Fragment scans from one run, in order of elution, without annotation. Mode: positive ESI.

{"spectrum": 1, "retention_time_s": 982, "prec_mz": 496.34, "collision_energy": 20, "ions": [
  {"x": 54.0030, "y": 5195},
  {"x": 64.9991, "y": 5049},
  {"x": 103.9688, "y": 5352},
  {"x": 135.0257, "y": 5293},
  {"x": 283.7375, "y": 10000},
  {"x": 284.7602, "y": 5615},
  {"x": 285.9946, "y": 5015},
  {"x": 342.2816, "y": 6475},
  {"x": 429.7671, "y": 6714},
  {"x": 440.2867, "y": 5054}
]}

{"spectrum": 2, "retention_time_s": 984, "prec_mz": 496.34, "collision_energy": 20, "ions": [
  {"x": 55.8964, "y": 2820},
  {"x": 70.9347, "y": 3403},
  {"x": 117.1186, "y": 2871},
  {"x": 165.1261, "y": 3115},
  {"x": 216.0099, "y": 2957},
  {"x": 240.8357, "y": 2815},
  {"x": 278.2526, "y": 2849},
  {"x": 283.7371, "y": 10000},
  {"x": 321.9358, "y": 2874},
  {"x": 489.2956, "y": 3059}
]}

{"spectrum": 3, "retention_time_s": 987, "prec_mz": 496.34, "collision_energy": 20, "ions": [
  {"x": 67.0715, "y": 3186},
  {"x": 71.8843, "y": 2932},
  {"x": 98.1159, "y": 3079},
  {"x": 105.0382, "y": 2864},
  {"x": 201.0005, "y": 2922},
  {"x": 260.8124, "y": 2859},
  {"x": 283.7373, "y": 10000},
  {"x": 312.1088, "y": 3291},
  {"x": 317.9790, "y": 3179},
  {"x": 429.7637, "y": 4253}
]}

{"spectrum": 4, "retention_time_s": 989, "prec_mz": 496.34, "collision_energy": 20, "ions": [
  {"x": 116.8714, "y": 2800},
  {"x": 153.0943, "y": 2817},
  {"x": 187.7745, "y": 2900},
  {"x": 195.8112, "y": 3330},
  {"x": 283.7373, "y": 10000},
  {"x": 379.3890, "y": 3142},
  {"x": 429.7690, "y": 3955},
  {"x": 434.8884, "y": 2888},
  {"x": 438.3936, "y": 3025},
  {"x": 453.2894, "y": 2913}
]}

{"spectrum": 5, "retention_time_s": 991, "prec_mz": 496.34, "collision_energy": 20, "ions": [
  {"x": 70.9345, "y": 3896},
  {"x": 94.9999, "y": 3679},
  {"x": 146.1094, "y": 3906},
  {"x": 183.1693, "y": 3677},
  {"x": 190.9273, "y": 4697},
  {"x": 197.8556, "y": 3682},
  {"x": 228.7543, "y": 3782},
  {"x": 283.7376, "y": 10000},
  {"x": 414.2533, "y": 4429},
  {"x": 439.6768, "y": 4578}
]}

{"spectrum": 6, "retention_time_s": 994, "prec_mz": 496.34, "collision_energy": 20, "ions": [
  {"x": 63.0356, "y": 4507},
  {"x": 242.0251, "y": 5044},
  {"x": 260.8546, "y": 5063},
  {"x": 283.7368, "y": 10000},
  {"x": 319.7141, "y": 4844},
  {"x": 332.9777, "y": 5288},
  {"x": 387.8405, "y": 4478},
  {"x": 429.6940, "y": 4568},
  {"x": 429.7752, "y": 5122},
  {"x": 444.9641, "y": 5786}
]}

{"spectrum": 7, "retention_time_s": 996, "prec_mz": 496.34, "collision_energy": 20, "ions": [
  {"x": 54.9644, "y": 7319},
  {"x": 71.9119, "y": 8472},
  {"x": 73.9754, "y": 7744},
  {"x": 99.9725, "y": 8125},
  {"x": 214.1308, "y": 8818},
  {"x": 234.2710, "y": 7554},
  {"x": 283.7380, "y": 10000},
  {"x": 350.3782, "y": 7344},
  {"x": 384.1012, "y": 7461},
  {"x": 401.4704, "y": 7812}
]}

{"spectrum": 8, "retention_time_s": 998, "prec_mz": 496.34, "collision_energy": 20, "ions": [
  {"x": 69.9898, "y": 4895},
  {"x": 91.9472, "y": 5840},
  {"x": 120.9936, "y": 4829},
  {"x": 134.8991, "y": 4836},
  {"x": 232.2902, "y": 5439},
  {"x": 243.8908, "y": 5264},
  {"x": 283.7380, "y": 10000},
  {"x": 286.1473, "y": 5142},
  {"x": 372.9986, "y": 5078},
  {"x": 429.7756, "y": 6357}
]}

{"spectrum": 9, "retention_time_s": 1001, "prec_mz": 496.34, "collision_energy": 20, "ions": [
  {"x": 53.9800, "y": 4255},
  {"x": 69.0893, "y": 3528},
  {"x": 95.9162, "y": 3816},
  {"x": 139.1129, "y": 3850},
  {"x": 175.9444, "y": 4009},
  {"x": 191.0531, "y": 3762},
  {"x": 213.1238, "y": 4155},
  {"x": 282.9245, "y": 3882},
  {"x": 283.7366, "y": 10000},
  {"x": 463.1277, "y": 3596}
]}

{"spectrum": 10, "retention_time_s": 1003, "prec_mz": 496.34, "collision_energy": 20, "ions": [
  {"x": 65.9692, "y": 3645},
  {"x": 70.9347, "y": 4709},
  {"x": 83.0823, "y": 3643},
  {"x": 206.1388, "y": 4038},
  {"x": 283.7379, "y": 10000},
  {"x": 305.9786, "y": 4253},
  {"x": 350.8491, "y": 3708},
  {"x": 371.4171, "y": 3547},
  {"x": 391.9314, "y": 3723},
  {"x": 430.2505, "y": 4028}
]}

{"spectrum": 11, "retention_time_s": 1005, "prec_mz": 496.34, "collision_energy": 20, "ions": [
  {"x": 75.9949, "y": 3643},
  {"x": 82.0222, "y": 3572},
  {"x": 241.7564, "y": 3359},
  {"x": 257.0396, "y": 3677},
  {"x": 275.2666, "y": 3643},
  {"x": 279.8607, "y": 3723},
  {"x": 283.7381, "y": 10000},
  {"x": 383.1115, "y": 3542},
  {"x": 429.7880, "y": 3452},
  {"x": 448.8109, "y": 4045}
]}

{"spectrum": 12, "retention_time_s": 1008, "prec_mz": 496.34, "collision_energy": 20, "ions": [
  {"x": 58.0179, "y": 6084},
  {"x": 91.0316, "y": 5752},
  {"x": 93.0368, "y": 6494},
  {"x": 153.0981, "y": 6094},
  {"x": 174.9270, "y": 6323},
  {"x": 197.0969, "y": 5640},
  {"x": 216.2114, "y": 5518},
  {"x": 278.8936, "y": 5928},
  {"x": 283.7381, "y": 10000},
  {"x": 429.8076, "y": 5894}
]}

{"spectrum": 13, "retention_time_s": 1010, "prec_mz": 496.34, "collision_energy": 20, "ions": [
  {"x": 71.9605, "y": 3767},
  {"x": 108.9122, "y": 3101},
  {"x": 111.9327, "y": 3071},
  {"x": 166.8492, "y": 3125},
  {"x": 241.7634, "y": 3689},
  {"x": 283.7374, "y": 10000},
  {"x": 313.2701, "y": 3123},
  {"x": 411.2227, "y": 3308},
  {"x": 436.3842, "y": 3110},
  {"x": 438.2552, "y": 3098}
]}

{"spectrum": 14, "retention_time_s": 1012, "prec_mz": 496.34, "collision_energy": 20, "ions": [
  {"x": 53.9849, "y": 3484},
  {"x": 95.0203, "y": 3420},
  {"x": 99.8760, "y": 3179},
  {"x": 116.0643, "y": 3259},
  {"x": 137.8821, "y": 3450},
  {"x": 162.8301, "y": 3984},
  {"x": 283.7368, "y": 10000},
  {"x": 304.8159, "y": 3308},
  {"x": 430.6757, "y": 3879},
  {"x": 466.1808, "y": 3596}
]}

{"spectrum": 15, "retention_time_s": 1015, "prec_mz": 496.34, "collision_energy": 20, "ions": [
  {"x": 102.0883, "y": 4863},
  {"x": 175.0235, "y": 5078},
  {"x": 192.9218, "y": 5283},
  {"x": 220.7941, "y": 4863},
  {"x": 226.9954, "y": 4954},
  {"x": 278.1651, "y": 4846},
  {"x": 283.7375, "y": 10000},
  {"x": 287.9866, "y": 4902},
  {"x": 370.1096, "y": 5142},
  {"x": 386.2007, "y": 4761}
]}

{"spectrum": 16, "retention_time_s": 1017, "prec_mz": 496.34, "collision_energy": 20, "ions": [
  {"x": 70.9349, "y": 3047},
  {"x": 162.7960, "y": 2776},
  {"x": 191.9899, "y": 2935},
  {"x": 263.7174, "y": 3538},
  {"x": 264.7841, "y": 2749},
  {"x": 280.0048, "y": 3044},
  {"x": 283.7373, "y": 10000},
  {"x": 429.7892, "y": 3413},
  {"x": 489.2491, "y": 2822},
  {"x": 492.1494, "y": 2822}
]}

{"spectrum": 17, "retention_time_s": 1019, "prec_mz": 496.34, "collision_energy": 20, "ions": [
  {"x": 60.0576, "y": 3831},
  {"x": 95.9093, "y": 3467},
  {"x": 130.9178, "y": 3682},
  {"x": 216.9441, "y": 3362},
  {"x": 253.9938, "y": 3394},
  {"x": 283.7359, "y": 10000},
  {"x": 315.7729, "y": 4016},
  {"x": 359.8910, "y": 3596},
  {"x": 429.7997, "y": 3936},
  {"x": 478.9993, "y": 3652}
]}

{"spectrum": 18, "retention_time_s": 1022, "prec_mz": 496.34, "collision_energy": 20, "ions": [
  {"x": 70.0659, "y": 4517},
  {"x": 100.0734, "y": 4695},
  {"x": 173.0270, "y": 4529},
  {"x": 175.8422, "y": 5010},
  {"x": 184.8673, "y": 4595},
  {"x": 206.8844, "y": 4543},
  {"x": 283.7369, "y": 10000},
  {"x": 385.0387, "y": 4436},
  {"x": 429.8018, "y": 6201},
  {"x": 441.3813, "y": 4597}
]}

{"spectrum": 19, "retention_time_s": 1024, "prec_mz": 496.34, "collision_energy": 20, "ions": [
  {"x": 58.9280, "y": 5498},
  {"x": 60.8979, "y": 5498},
  {"x": 154.1275, "y": 5205},
  {"x": 271.2839, "y": 5610},
  {"x": 283.7362, "y": 10000},
  {"x": 332.8910, "y": 5391},
  {"x": 342.6823, "y": 5503},
  {"x": 415.4605, "y": 5493},
  {"x": 439.1625, "y": 4839},
  {"x": 486.3870, "y": 5562}
]}

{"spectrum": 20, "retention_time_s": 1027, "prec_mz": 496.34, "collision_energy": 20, "ions": [
  {"x": 63.9349, "y": 3333},
  {"x": 74.0939, "y": 3152},
  {"x": 199.2313, "y": 3191},
  {"x": 257.9562, "y": 3452},
  {"x": 283.1497, "y": 3711},
  {"x": 283.7364, "y": 10000},
  {"x": 318.7595, "y": 3447},
  {"x": 372.8882, "y": 3289},
  {"x": 429.7998, "y": 4473},
  {"x": 437.9727, "y": 3169}
]}

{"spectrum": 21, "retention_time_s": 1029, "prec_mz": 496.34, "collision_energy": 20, "ions": [
  {"x": 51.9669, "y": 3188},
  {"x": 152.1556, "y": 2600},
  {"x": 211.2666, "y": 2668},
  {"x": 272.3334, "y": 2759},
  {"x": 283.7374, "y": 10000},
  {"x": 397.1051, "y": 2866},
  {"x": 426.7073, "y": 2786},
  {"x": 459.4984, "y": 3062},
  {"x": 483.6959, "y": 2876},
  {"x": 491.8680, "y": 2808}
]}

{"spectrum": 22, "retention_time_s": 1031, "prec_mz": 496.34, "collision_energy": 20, "ions": [
  {"x": 58.9949, "y": 4861},
  {"x": 111.0268, "y": 4900},
  {"x": 222.2765, "y": 4829},
  {"x": 235.7618, "y": 4878},
  {"x": 248.9525, "y": 5215},
  {"x": 283.7375, "y": 10000},
  {"x": 330.6923, "y": 4802},
  {"x": 335.6609, "y": 4897},
  {"x": 429.8130, "y": 6079},
  {"x": 447.1454, "y": 5015}
]}

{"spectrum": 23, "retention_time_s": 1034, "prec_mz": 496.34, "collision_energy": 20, "ions": [
  {"x": 127.8542, "y": 5063},
  {"x": 140.1771, "y": 5254},
  {"x": 141.8618, "y": 5825},
  {"x": 196.0569, "y": 5293},
  {"x": 244.8891, "y": 6646},
  {"x": 283.7368, "y": 10000},
  {"x": 344.0939, "y": 5747},
  {"x": 350.9272, "y": 5576},
  {"x": 429.7950, "y": 7681},
  {"x": 441.1127, "y": 5674}
]}

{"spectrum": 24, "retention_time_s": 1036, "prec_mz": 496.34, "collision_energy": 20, "ions": [
  {"x": 95.0620, "y": 3735},
  {"x": 111.1162, "y": 3755},
  {"x": 169.7897, "y": 3594},
  {"x": 178.9772, "y": 3154},
  {"x": 189.7890, "y": 3523},
  {"x": 205.0815, "y": 3108},
  {"x": 283.7374, "y": 10000},
  {"x": 338.3305, "y": 3362},
  {"x": 383.1368, "y": 3169},
  {"x": 458.9466, "y": 3472}
]}

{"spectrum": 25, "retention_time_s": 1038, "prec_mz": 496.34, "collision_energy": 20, "ions": [
  {"x": 95.8694, "y": 5439},
  {"x": 108.9682, "y": 6265},
  {"x": 149.0103, "y": 5371},
  {"x": 190.7764, "y": 5747},
  {"x": 222.0790, "y": 5615},
  {"x": 263.1003, "y": 5684},
  {"x": 283.7363, "y": 10000},
  {"x": 330.3454, "y": 5352},
  {"x": 367.8220, "y": 5420},
  {"x": 429.7991, "y": 6328}
]}

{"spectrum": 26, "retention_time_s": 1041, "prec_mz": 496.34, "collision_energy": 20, "ions": [
  {"x": 113.8968, "y": 7876},
  {"x": 130.0079, "y": 8022},
  {"x": 283.7368, "y": 9448},
  {"x": 298.8044, "y": 7622},
  {"x": 305.8301, "y": 8037},
  {"x": 319.1590, "y": 10000},
  {"x": 321.8447, "y": 7871},
  {"x": 385.2374, "y": 8735},
  {"x": 477.0114, "y": 7959},
  {"x": 481.1743, "y": 8320}
]}

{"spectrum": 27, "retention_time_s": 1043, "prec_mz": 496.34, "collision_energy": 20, "ions": [
  {"x": 65.0378, "y": 5605},
  {"x": 142.0741, "y": 5547},
  {"x": 166.0805, "y": 4727},
  {"x": 179.0207, "y": 4646},
  {"x": 283.7383, "y": 10000},
  {"x": 310.1301, "y": 4658},
  {"x": 349.0588, "y": 5034},
  {"x": 443.8580, "y": 4875},
  {"x": 443.9658, "y": 4968},
  {"x": 485.2685, "y": 4758}
]}

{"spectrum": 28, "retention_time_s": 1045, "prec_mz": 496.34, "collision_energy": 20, "ions": [
  {"x": 60.0124, "y": 4492},
  {"x": 65.0569, "y": 4233},
  {"x": 154.0089, "y": 4617},
  {"x": 184.9225, "y": 4360},
  {"x": 283.7373, "y": 10000},
  {"x": 291.1195, "y": 4766},
  {"x": 299.0981, "y": 5034},
  {"x": 411.1555, "y": 4885},
  {"x": 467.2454, "y": 4231},
  {"x": 473.8033, "y": 4504}
]}

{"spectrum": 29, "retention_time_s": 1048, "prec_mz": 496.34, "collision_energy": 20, "ions": [
  {"x": 57.0413, "y": 2920},
  {"x": 70.9347, "y": 3728},
  {"x": 81.0152, "y": 3843},
  {"x": 81.1119, "y": 3115},
  {"x": 147.0781, "y": 2925},
  {"x": 283.7368, "y": 10000},
  {"x": 344.2825, "y": 2964},
  {"x": 365.8072, "y": 2920},
  {"x": 429.9337, "y": 2903},
  {"x": 491.2087, "y": 2766}
]}

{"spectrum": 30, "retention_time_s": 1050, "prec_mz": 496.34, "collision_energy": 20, "ions": [
  {"x": 53.9808, "y": 5640},
  {"x": 55.9727, "y": 6787},
  {"x": 60.8979, "y": 5547},
  {"x": 112.8795, "y": 5571},
  {"x": 149.9281, "y": 6182},
  {"x": 283.7381, "y": 10000},
  {"x": 338.2887, "y": 6348},
  {"x": 384.3335, "y": 5327},
  {"x": 410.9603, "y": 6182},
  {"x": 479.5484, "y": 6069}
]}

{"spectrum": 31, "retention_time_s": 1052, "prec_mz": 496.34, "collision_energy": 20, "ions": [
  {"x": 83.9945, "y": 2996},
  {"x": 108.0612, "y": 3198},
  {"x": 112.0236, "y": 3127},
  {"x": 178.0138, "y": 3093},
  {"x": 193.8435, "y": 3042},
  {"x": 238.9662, "y": 4197},
  {"x": 283.7371, "y": 10000},
  {"x": 324.1803, "y": 3145},
  {"x": 429.8091, "y": 4431},
  {"x": 485.8889, "y": 2917}
]}

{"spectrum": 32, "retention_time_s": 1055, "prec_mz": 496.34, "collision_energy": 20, "ions": [
  {"x": 53.9046, "y": 5415},
  {"x": 55.0213, "y": 5601},
  {"x": 82.9269, "y": 5405},
  {"x": 236.1962, "y": 5347},
  {"x": 283.7371, "y": 10000},
  {"x": 291.9794, "y": 5649},
  {"x": 307.9809, "y": 5127},
  {"x": 346.1321, "y": 5420},
  {"x": 392.3717, "y": 5098},
  {"x": 427.9619, "y": 5239}
]}

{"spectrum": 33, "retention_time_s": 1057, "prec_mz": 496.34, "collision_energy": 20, "ions": [
  {"x": 53.0595, "y": 5298},
  {"x": 81.9420, "y": 5342},
  {"x": 111.9640, "y": 6758},
  {"x": 115.8744, "y": 5571},
  {"x": 126.1241, "y": 5322},
  {"x": 128.0338, "y": 5283},
  {"x": 255.2745, "y": 5078},
  {"x": 283.7362, "y": 10000},
  {"x": 353.8862, "y": 4871},
  {"x": 429.8013, "y": 5088}
]}

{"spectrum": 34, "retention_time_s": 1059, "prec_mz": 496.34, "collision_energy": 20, "ions": [
  {"x": 52.9763, "y": 6445},
  {"x": 53.9815, "y": 4932},
  {"x": 65.9629, "y": 5181},
  {"x": 161.8705, "y": 5356},
  {"x": 174.9516, "y": 5469},
  {"x": 177.7991, "y": 5103},
  {"x": 283.7355, "y": 10000},
  {"x": 306.8456, "y": 5020},
  {"x": 398.6685, "y": 5210},
  {"x": 429.8141, "y": 5732}
]}

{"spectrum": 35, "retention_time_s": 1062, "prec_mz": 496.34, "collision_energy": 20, "ions": [
  {"x": 104.0022, "y": 7207},
  {"x": 176.2146, "y": 6982},
  {"x": 248.8674, "y": 7349},
  {"x": 283.7355, "y": 10000},
  {"x": 289.1484, "y": 6631},
  {"x": 315.7805, "y": 9062},
  {"x": 405.7260, "y": 6777},
  {"x": 412.7776, "y": 7754},
  {"x": 429.8128, "y": 8306},
  {"x": 461.3616, "y": 8047}
]}

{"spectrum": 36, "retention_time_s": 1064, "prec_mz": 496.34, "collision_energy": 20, "ions": [
  {"x": 56.0332, "y": 6807},
  {"x": 70.9872, "y": 6836},
  {"x": 82.9057, "y": 6748},
  {"x": 102.9559, "y": 6484},
  {"x": 146.1688, "y": 7031},
  {"x": 214.9854, "y": 7627},
  {"x": 271.3407, "y": 6558},
  {"x": 283.7372, "y": 10000},
  {"x": 408.3057, "y": 7095},
  {"x": 429.8134, "y": 9644}
]}

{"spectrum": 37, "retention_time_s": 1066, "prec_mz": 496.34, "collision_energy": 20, "ions": [
  {"x": 53.9938, "y": 3250},
  {"x": 84.9754, "y": 2465},
  {"x": 103.8765, "y": 2771},
  {"x": 206.0419, "y": 2561},
  {"x": 212.0922, "y": 2700},
  {"x": 283.7367, "y": 10000},
  {"x": 337.8653, "y": 2676},
  {"x": 399.4869, "y": 2939},
  {"x": 410.8607, "y": 2627},
  {"x": 429.8140, "y": 4409}
]}

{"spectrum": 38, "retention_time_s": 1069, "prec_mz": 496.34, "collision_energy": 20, "ions": [
  {"x": 66.8903, "y": 5005},
  {"x": 90.9977, "y": 5215},
  {"x": 170.2124, "y": 5122},
  {"x": 228.9371, "y": 5508},
  {"x": 283.7376, "y": 10000},
  {"x": 319.3425, "y": 5708},
  {"x": 322.3022, "y": 4985},
  {"x": 429.8203, "y": 6489},
  {"x": 433.4858, "y": 5005},
  {"x": 459.5470, "y": 4827}
]}

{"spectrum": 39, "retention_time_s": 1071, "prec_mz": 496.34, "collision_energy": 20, "ions": [
  {"x": 57.0259, "y": 3420},
  {"x": 174.8155, "y": 3589},
  {"x": 191.0328, "y": 3921},
  {"x": 217.1399, "y": 3757},
  {"x": 262.7762, "y": 3318},
  {"x": 283.7366, "y": 10000},
  {"x": 319.0762, "y": 4055},
  {"x": 388.2209, "y": 3630},
  {"x": 394.2029, "y": 3286},
  {"x": 429.8278, "y": 3911}
]}

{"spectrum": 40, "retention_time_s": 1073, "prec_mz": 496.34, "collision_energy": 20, "ions": [
  {"x": 66.8801, "y": 6978},
  {"x": 67.0428, "y": 6562},
  {"x": 75.0578, "y": 6245},
  {"x": 82.1045, "y": 6978},
  {"x": 107.0259, "y": 6445},
  {"x": 225.2723, "y": 7271},
  {"x": 283.7376, "y": 10000},
  {"x": 303.0830, "y": 6978},
  {"x": 376.0345, "y": 6724},
  {"x": 429.8233, "y": 7354}
]}

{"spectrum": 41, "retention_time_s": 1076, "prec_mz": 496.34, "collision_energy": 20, "ions": [
  {"x": 51.8977, "y": 3127},
  {"x": 70.9346, "y": 4126},
  {"x": 72.0571, "y": 3333},
  {"x": 75.9202, "y": 3425},
  {"x": 132.8355, "y": 3506},
  {"x": 143.8561, "y": 3162},
  {"x": 168.9813, "y": 3091},
  {"x": 283.7365, "y": 10000},
  {"x": 363.9420, "y": 3730},
  {"x": 442.7724, "y": 3523}
]}

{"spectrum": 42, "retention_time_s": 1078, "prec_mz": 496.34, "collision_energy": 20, "ions": [
  {"x": 57.9025, "y": 6265},
  {"x": 59.0125, "y": 6226},
  {"x": 80.1076, "y": 6064},
  {"x": 125.0864, "y": 6328},
  {"x": 219.0169, "y": 5952},
  {"x": 224.2534, "y": 7202},
  {"x": 280.2296, "y": 6543},
  {"x": 283.7377, "y": 10000},
  {"x": 356.4083, "y": 6089},
  {"x": 362.1585, "y": 7285}
]}

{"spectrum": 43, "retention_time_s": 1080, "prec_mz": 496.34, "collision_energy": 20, "ions": [
  {"x": 110.1049, "y": 3372},
  {"x": 132.8727, "y": 3203},
  {"x": 150.9975, "y": 3862},
  {"x": 197.8032, "y": 3728},
  {"x": 229.0401, "y": 3313},
  {"x": 246.0599, "y": 3638},
  {"x": 283.7375, "y": 10000},
  {"x": 283.8231, "y": 3711},
  {"x": 349.8326, "y": 3772},
  {"x": 429.8284, "y": 4922}
]}

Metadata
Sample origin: Homo sapiens
MS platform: Thermo LTQ XL
This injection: method: reversed phase C18 UPLC, LTQ XL; run type: standard; material: lung tissue; chromatography: Reversed phase; ACQUITY UPLC BEH C18 (50 x 2.1mm,1.7um)
Study: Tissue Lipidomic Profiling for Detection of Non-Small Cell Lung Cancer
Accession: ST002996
